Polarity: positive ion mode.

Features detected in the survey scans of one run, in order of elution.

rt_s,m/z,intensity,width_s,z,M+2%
546,369.170,2.1e1,3,-,-
546,102.092,1.9e1,9,-,-
546,303.889,1.3e1,5,-,-
546,482.126,1.1e1,4,-,-
546,321.043,1.1e1,4,-,-
546,221.056,9.2e0,4,-,-
547,267.126,5.0e1,4,-,-
547,486.104,4.7e1,5,-,-
547,487.106,3.5e1,3,-,-
547,475.244,3.3e1,3,-,-
547,467.233,2.7e1,4,-,-
547,122.067,1.3e1,4,-,-
547,126.956,1.0e1,8,-,-
547,370.180,7.1e0,3,-,-
547,425.138,2.5e1,6,-,-
547,366.046,2.3e1,3,-,-
547,795.330,1.7e1,4,-,-
548,425.130,2.2e1,4,-,-
548,106.075,1.6e1,2,-,-
548,101.507,8.1e0,6,-,-
549,154.999,3.5e1,5,-,-
549,102.089,1.9e1,4,-,-
549,171.991,1.4e1,3,-,-
549,389.198,1.2e1,3,-,-
550,169.978,1.7e1,7,-,-
550,157.999,1.5e1,3,-,-
551,139.982,2.3e1,6,-,-
551,112.961,1.6e1,3,-,-
552,114.967,1.1e1,3,-,-
553,115.966,2.5e1,7,-,-
553,145.933,1.6e1,5,-,-
554,171.994,1.9e1,5,-,-
554,182.988,2.9e1,3,-,-
554,303.886,1.8e1,5,-,-
555,102.093,2.0e1,6,-,-
555,277.174,8.1e0,5,-,-
556,113.015,1.6e1,8,-,-
557,143.960,2.7e1,11,-,-
558,111.982,3.1e1,10,-,-
558,201.007,2.0e1,3,-,-
558,159.966,1.6e1,4,-,-
559,112.958,2.3e1,9,-,-
559,102.089,1.5e1,7,-,-
559,147.962,1.2e1,9,-,-
560,139.992,3.1e1,7,-,-
560,144.983,8.1e0,3,-,-
561,115.965,3.2e1,4,-,-
561,184.989,2.0e1,5,-,-
561,145.930,1.8e1,4,-,-
563,137.984,9.1e0,5,-,-
563,130.005,8.1e0,3,-,-
565,171.990,1.6e1,6,-,-
565,139.990,2.9e1,8,-,-
565,182.981,2.8e1,7,-,-
566,142.961,1.1e1,9,-,-
567,111.986,2.7e1,10,-,-
567,258.891,1.4e1,3,-,-
568,140.993,1.3e1,5,-,-
568,112.513,1.2e1,7,-,-
568,159.969,2.2e1,6,-,-
569,186.961,5.2e1,14,-,-
569,100.013,9.1e0,10,-,-
570,102.093,2.0e1,9,-,-
570,154.995,2.8e1,4,-,-
570,201.009,2.6e1,6,-,-
570,112.958,1.8e1,4,-,-
570,101.507,1.3e1,3,-,-
571,185.988,1.3e1,7,-,-
571,165.986,1.0e1,8,-,-
572,186.957,5.1e1,12,-,-
572,137.985,8.1e0,6,-,-
572,101.508,7.1e0,3,-,-
573,139.987,3.9e1,5,-,-
573,154.998,2.8e1,4,-,-
573,140.962,1.3e1,4,-,-
574,144.982,8.1e0,3,-,-
574,159.972,1.4e1,4,-,-
574,102.089,1.2e1,6,-,-
575,169.977,1.9e1,5,-,-
575,102.093,1.7e1,5,-,-
575,149.956,8.1e0,6,-,-
575,139.028,7.1e0,3,-,-
575,100.010,7.1e0,10,-,-
576,113.014,1.3e1,5,-,-
577,113.017,1.2e1,3,-,-
578,182.987,2.8e1,4,-,-
578,142.967,1.3e1,4,-,-
579,165.989,1.1e1,6,-,-
580,115.965,2.4e1,26,-,-
582,139.984,3.4e1,6,-,-
582,112.516,1.6e1,9,-,-
582,114.973,1.1e1,9,-,-
583,110.520,8.1e0,5,-,-
583,140.996,1.4e1,4,-,-
584,187.982,7.1e0,5,-,-
584,145.934,1.9e1,6,-,-
584,137.968,9.1e0,3,-,-
585,111.519,2.7e1,27,-,-
585,143.956,2.0e1,4,-,-
586,111.984,2.5e1,13,-,-
587,113.018,1.3e1,4,-,-
587,171.992,1.2e1,2,-,-
587,241.886,2.5e1,6,-,-
587,185.980,1.6e1,4,-,-
589,154.994,3.1e1,7,-,-
589,142.961,9.1e0,3,-,-
589,184.982,2.3e1,5,-,-
590,101.507,9.3e0,5,-,-
591,186.963,4.7e1,4,-,-
591,143.961,2.4e1,5,-,-
591,241.890,2.7e1,8,-,-
592,130.965,4.4e1,7,-,-
592,258.884,1.3e1,4,-,-
593,139.989,3.8e1,14,-,-
593,171.991,1.5e1,5,-,-
593,100.015,1.1e1,4,-,-
593,156.970,9.1e0,5,-,-
594,130.968,5.0e1,18,-,-
594,243.879,1.3e1,3,-,-
594,117.956,1.1e1,4,-,-
594,112.515,1.2e1,5,-,-
595,186.958,5.0e1,4,-,-
596,303.900,8.7e0,3,-,-
597,184.982,2.3e1,14,-,-
597,236.932,7.1e0,5,-,-
598,153.978,1.0e1,4,-,-
599,158.001,1.8e1,9,-,-
600,111.981,2.5e1,5,-,-
600,101.507,8.4e0,5,-,-
601,130.964,4.8e1,11,-,-
601,139.986,3.7e1,8,-,-
601,159.970,1.9e1,4,-,-
602,184.987,2.8e1,7,-,-
603,113.015,1.7e1,14,-,-
603,144.981,1.4e1,7,-,-
603,236.940,9.1e0,5,-,-
603,204.968,7.7e0,3,-,-
604,102.091,1.2e1,6,-,-
604,415.213,3.4e1,3,-,-
604,460.275,1.9e1,3,-,-
604,114.967,1.2e1,4,-,-
604,185.984,1.1e1,5,-,-
604,117.936,7.9e0,6,-,-
605,186.960,5.1e1,12,-,-
605,139.989,4.3e1,11,-,-
605,101.012,8.1e0,7,-,-
605,416.202,1.1e1,5,-,-
606,201.007,2.4e1,14,-,-
606,112.517,1.7e1,8,-,-
606,318.292,1.2e1,4,-,-
606,243.881,1.5e1,4,-,-
606,100.012,1.0e1,15,-,-
607,130.969,4.4e1,9,-,-
607,199.989,8.1e0,5,-,-
607,110.017,4.1e1,6,-,-
607,101.505,1.0e1,3,-,-
608,243.891,1.3e1,5,-,-
608,158.002,1.6e1,4,-,-
608,140.996,1.5e1,8,-,-
609,360.311,1.6e1,7,-,-
609,101.009,8.0e0,6,-,-
609,137.962,7.1e0,4,-,-
610,112.960,1.7e1,8,-,-
610,239.893,7.1e0,5,-,-
611,346.291,1.3e1,6,-,-
612,101.070,9.1e0,6,-,-
612,102.087,8.1e0,4,-,-
612,137.986,8.1e0,5,-,-
613,186.959,5.3e1,25,-,-
613,143.957,3.0e1,3,-,-
613,158.002,1.8e1,4,-,-
613,144.990,8.6e0,4,-,-
614,139.987,4.1e1,7,-,-
615,130.969,3.9e1,17,-,-
615,185.989,1.1e1,6,-,-
615,182.984,3.6e1,10,-,-
615,140.990,1.3e1,5,-,-
615,169.973,1.1e1,5,-,-
616,110.019,3.7e1,10,-,-
616,111.978,2.2e1,4,-,-
616,154.995,2.9e1,6,-,-
617,117.961,1.4e1,4,-,-
617,145.928,1.4e1,4,-,-
617,140.963,1.0e1,4,-,-
617,236.940,7.1e0,5,-,-
618,114.966,7.0e0,3,-,-
618,110.519,9.1e0,3,-,-
619,515.321,2.9e1,5,-,-
619,704.831,2.8e1,3,-,-
619,569.243,2.3e1,4,-,-
619,728.299,1.5e1,4,-,-
619,615.311,1.3e1,5,-,-
620,705.838,2.5e1,4,-,-
620,125.966,9.1e0,2,-,-
620,660.362,4.6e1,2,-,-
620,573.237,8.1e0,4,-,-
621,571.242,1.6e1,2,-,-
621,516.315,1.5e1,3,-,-
621,143.961,2.3e1,7,-,-
621,201.010,1.9e1,5,-,-
623,102.088,1.2e1,5,-,-
623,101.072,8.8e0,3,-,-
623,101.007,7.1e0,3,-,-
624,139.990,3.6e1,4,-,-
624,111.519,3.1e1,18,-,-
624,241.886,2.5e1,13,-,-
624,157.998,1.3e1,3,-,-
624,130.008,8.1e0,4,-,-
625,111.982,2.4e1,23,-,-
625,140.994,1.7e1,4,-,-
625,477.276,3.8e1,5,-,-
626,201.008,1.6e1,7,-,-
626,154.993,3.3e1,10,-,-
626,100.011,1.5e1,8,-,-
628,159.963,1.2e1,6,-,-
628,171.988,9.1e0,7,-,-
628,137.981,8.9e0,5,-,-
628,114.014,7.1e0,7,-,-
629,156.993,9.0e0,3,-,-
630,101.070,1.0e1,7,-,-
630,147.953,9.1e0,3,-,-
630,492.265,2.2e1,5,1,-
630,335.264,1.8e1,6,-,-
630,521.273,1.7e1,4,-,-
630,239.879,7.3e0,3,-,-
631,128.949,3.8e1,5,-,-
631,140.994,1.6e1,6,-,-
631,117.960,1.2e1,3,-,-
631,125.968,9.3e0,8,-,-
631,242.883,7.1e0,7,-,-
632,100.007,7.1e0,4,-,-
632,139.989,3.5e1,7,-,-
632,115.966,2.9e1,23,-,-
632,243.880,1.1e1,5,-,-
632,110.520,7.4e0,4,-,-
633,165.987,1.0e1,2,-,-
634,169.978,2.0e1,10,-,-
634,112.518,1.6e1,9,-,-
634,112.959,1.4e1,4,-,-
634,114.962,8.1e0,4,-,-
635,677.378,2.8e1,4,-,-
635,497.311,5.1e1,5,-,-
635,515.322,4.7e1,4,-,-
635,286.125,1.9e1,4,-,-
635,392.609,1.1e1,4,-,-
635,130.008,8.1e0,7,-,-
636,706.336,4.2e1,3,-,-
636,366.142,3.6e1,6,-,-
636,733.297,3.2e1,4,-,-
636,701.343,2.9e1,5,-,-
636,696.393,2.6e1,3,-,-
636,568.233,1.2e1,3,-,-
636,368.147,4.2e1,3,-,-
637,101.506,9.1e0,12,-,-
638,182.980,2.5e1,4,-,-
638,468.316,2.1e1,3,-,-
638,102.091,1.5e1,4,-,-
638,258.888,1.1e1,4,-,-
638,158.001,1.1e1,5,-,-
639,139.989,4.5e1,34,-,-
639,130.969,3.7e1,7,-,-
639,184.987,2.7e1,14,-,-
639,185.988,1.0e1,4,-,-
639,111.520,2.9e1,7,-,-
639,111.982,2.4e1,13,-,-
641,128.951,3.8e1,5,-,-
641,113.012,1.4e1,5,-,-
642,130.966,4.2e1,21,-,-
642,140.992,1.6e1,5,-,-
642,201.003,1.3e1,4,-,-
642,101.072,1.0e1,3,-,-
642,143.958,3.0e1,12,-,-
643,154.994,3.1e1,5,-,-
643,492.279,3.2e1,4,-,-
643,178.996,8.1e0,4,-,-
643,236.940,7.1e0,4,-,-
644,112.516,1.6e1,6,-,-
644,452.238,1.9e1,3,-,-
645,114.970,9.1e0,16,-,-
646,137.972,1.0e1,4,-,-
646,275.891,7.1e0,4,-,-
647,101.069,7.1e0,4,-,-
647,128.951,3.0e1,4,-,-
647,115.964,2.7e1,18,-,-
648,165.988,1.0e1,5,-,-
648,112.519,1.6e1,8,-,-
649,521.269,1.5e1,5,-,-
649,140.994,1.4e1,3,-,-
649,156.967,1.2e1,6,-,-
649,127.969,7.1e0,3,-,-
650,520.272,3.5e1,4,-,-
650,241.886,2.8e1,4,-,-
651,165.995,1.0e1,3,-,-
651,128.949,4.4e1,5,-,-
651,184.991,2.6e1,8,-,-
651,169.982,1.8e1,8,-,-
651,117.958,1.2e1,6,-,-
653,186.958,4.4e1,5,-,-
653,100.013,1.0e1,4,-,-
653,144.984,8.3e0,3,-,-
653,520.258,1.4e1,2,-,-
654,143.960,2.7e1,13,-,-
654,112.515,1.6e1,4,-,-
655,159.969,1.8e1,5,-,-
656,113.016,1.9e1,6,-,-
656,140.995,2.5e1,4,-,-
656,102.009,7.8e0,2,-,-
657,145.951,1.7e1,3,-,-
657,101.005,7.1e0,5,-,-
658,102.092,1.4e1,21,-,-
658,223.983,7.1e0,4,-,-
658,111.981,1.4e1,6,-,-
659,331.138,2.8e1,3,-,-
659,348.139,2.4e1,3,-,-
659,351.149,2.9e1,3,-,-
659,353.144,1.0e1,5,-,-
660,143.963,2.8e1,5,-,-
660,117.957,1.0e1,7,-,-
660,241.888,2.5e1,6,-,-
660,101.504,7.1e0,5,-,-
661,184.986,2.6e1,3,-,-
662,111.520,3.0e1,27,-,-
662,114.969,1.1e1,16,-,-
662,112.958,9.1e0,5,-,-
662,163.993,8.1e0,6,-,-
663,243.884,1.6e1,7,-,-
663,112.518,2.1e1,7,-,-
664,111.983,1.7e1,6,-,-
664,368.162,1.0e1,6,-,-
664,124.954,9.1e0,4,-,-
664,278.222,1.6e1,5,-,-
665,101.073,1.5e1,5,-,-
665,117.962,1.1e1,3,-,-
665,126.959,8.1e0,4,-,-
666,115.964,2.9e1,19,-,-
666,139.985,2.8e1,4,-,-
666,143.958,2.6e1,7,-,-
666,140.997,2.0e1,11,-,-
666,153.981,7.1e0,3,-,-
667,182.978,3.3e1,5,-,-
667,128.952,4.6e1,37,-,-
667,154.993,2.6e1,6,-,-
668,528.246,9.1e0,4,-,-
668,111.522,2.4e1,3,-,-
669,223.995,7.1e0,4,-,-
669,558.166,3.9e1,3,-,-
670,469.242,2.2e1,6,-,-
670,469.121,1.0e1,2,-,-
671,201.008,1.8e1,4,-,-
672,291.191,2.5e1,3,-,-
672,101.068,1.1e1,7,-,-
672,130.967,3.5e1,5,-,-
672,156.988,1.0e1,5,-,-
673,241.882,2.4e1,6,-,-
673,201.002,1.6e1,3,-,-
673,153.981,8.5e0,4,-,-
673,471.151,1.2e1,3,-,-
673,500.278,1.0e1,4,-,-
674,182.978,2.6e1,5,-,-
674,113.018,1.6e1,8,-,-
674,112.961,1.3e1,6,-,-
674,410.190,8.1e0,4,-,-
674,184.986,3.3e1,6,-,-
674,101.010,8.1e0,12,-,-
675,143.958,2.6e1,4,-,-
675,159.963,1.0e1,5,-,-
675,543.316,7.1e0,3,-,-
676,452.237,3.4e1,5,-,-
676,412.210,1.8e1,5,-,-
676,142.989,1.1e1,6,-,-
676,102.092,1.2e1,7,-,-
676,101.073,1.0e1,8,-,-
677,288.629,2.2e1,4,-,-
677,156.999,7.1e0,6,-,-
678,186.965,4.5e1,10,-,-
678,145.934,1.6e1,4,-,-
679,562.296,1.2e1,5,-,-
679,596.312,3.2e1,2,-,-
679,128.954,2.6e1,2,-,-
679,601.267,2.1e1,5,-,-
679,100.009,9.1e0,3,-,-
680,561.270,4.5e1,3,-,-
680,110.520,9.3e0,12,-,-
680,117.958,9.2e0,7,-,-
680,114.965,9.1e0,5,-,-
680,637.193,2.9e1,6,-,-
680,537.315,2.6e1,6,-,-
680,335.258,2.3e1,5,-,-
681,634.198,1.7e1,5,-,-
681,100.013,1.3e1,9,-,-
681,111.519,4.3e1,14,-,-
681,497.306,4.1e1,6,-,-
681,241.885,2.6e1,4,-,-
682,732.294,1.4e1,2,-,-
682,101.011,1.1e1,8,-,-
683,143.960,3.0e1,13,-,-
683,102.090,1.1e1,4,-,-
683,137.963,7.3e0,4,-,-
684,142.989,8.9e0,5,-,-
684,258.886,1.3e1,4,-,-
